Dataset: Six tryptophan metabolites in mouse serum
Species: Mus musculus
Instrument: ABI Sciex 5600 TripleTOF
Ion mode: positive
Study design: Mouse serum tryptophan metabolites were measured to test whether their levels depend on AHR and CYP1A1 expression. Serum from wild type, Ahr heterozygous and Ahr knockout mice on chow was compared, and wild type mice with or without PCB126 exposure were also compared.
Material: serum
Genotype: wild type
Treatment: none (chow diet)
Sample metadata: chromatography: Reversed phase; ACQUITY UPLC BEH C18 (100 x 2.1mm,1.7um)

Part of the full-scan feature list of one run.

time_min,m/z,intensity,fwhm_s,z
8.03,814.7532,6.0e2,18,-
8.03,842.0227,5.8e2,16,2
8.03,952.5839,5.5e2,36,2
8.03,980.8510,5.5e2,23,2
8.03,731.2045,5.4e2,18,-
8.03,880.5381,5.3e2,26,-
8.03,949.3753,5.1e2,16,-
8.03,949.9844,4.6e2,16,-
8.03,904.9503,4.3e2,13,-
8.03,903.5510,4.0e2,34,-
8.03,926.9684,3.9e2,13,-
8.03,915.3601,3.8e2,21,-
8.07,971.7965,8.0e2,16,-
8.07,977.5978,7.4e2,21,1
8.07,971.5925,7.1e2,23,-
8.07,870.0363,6.6e2,21,2
8.07,897.5519,6.5e2,16,2
8.07,814.5029,6.5e2,21,2
8.07,994.6055,6.3e2,18,1
8.07,994.0080,6.3e2,16,-
8.07,893.5492,6.1e2,31,-
8.07,993.8068,6.0e2,18,-
8.07,994.4085,5.3e2,16,-
8.07,994.2033,5.0e2,13,-
8.07,937.9750,4.8e2,13,-
8.07,952.3863,4.6e2,16,-
8.07,851.5185,4.5e2,26,-
8.07,968.7904,4.0e2,13,-
8.07,848.5206,4.0e2,13,-
8.07,949.7817,3.9e2,21,-
8.07,996.8111,3.7e2,13,-
8.07,818.0066,2.7e2,13,-
8.07,970.9911,2.6e2,31,-
8.12,925.5705,8.6e2,21,-
8.12,953.3386,7.6e2,18,2
8.12,925.8232,7.4e2,16,-
8.12,897.8054,7.0e2,18,2
8.12,968.5898,6.6e2,21,-
8.12,873.5368,5.5e2,23,1
8.12,986.5939,5.0e2,34,-
